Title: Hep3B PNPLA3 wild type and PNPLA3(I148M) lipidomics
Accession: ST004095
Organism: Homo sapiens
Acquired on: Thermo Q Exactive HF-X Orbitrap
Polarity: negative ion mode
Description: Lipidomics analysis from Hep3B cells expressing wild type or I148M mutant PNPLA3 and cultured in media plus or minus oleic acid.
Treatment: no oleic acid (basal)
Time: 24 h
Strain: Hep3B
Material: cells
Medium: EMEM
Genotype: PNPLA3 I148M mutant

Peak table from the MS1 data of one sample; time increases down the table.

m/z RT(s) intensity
629.4810 808 3.4e4
1421.8132 808 5.8e4
697.4719 809 3.5e4
791.6180 810 8.1e4
1030.7044 810 7.8e4
932.6384 810 4.1e4
1166.7432 810 4.1e4
275.0764 810 3.4e4
848.5437 811 6.0e4
853.5789 811 5.5e4
764.5231 811 4.0e4
808.5834 811 3.9e4
928.5515 811 3.7e4
1454.8721 811 3.6e4
704.5238 812 1.2e5
1078.7259 812 4.0e4
860.5619 813 1.1e5
906.6228 814 1.6e5
1192.7182 814 5.2e4
655.4964 816 4.2e4
1066.6739 816 3.7e4
841.6478 816 1.5e5
674.5139 816 4.8e4
912.5955 818 1.8e5
824.5428 818 1.6e5
636.5192 818 6.9e4
928.5304 818 4.2e4
610.5422 818 4.0e4
750.5364 818 5.2e4
835.5803 818 4.6e4
861.5025 818 3.7e4
757.5189 818 3.6e4
568.5312 819 3.0e5
941.6135 819 1.4e5
860.5465 819 1.4e5
954.5680 819 1.2e5
866.5165 819 9.4e4
853.5266 819 5.4e4
1568.1623 819 3.9e4
302.8314 819 3.5e4
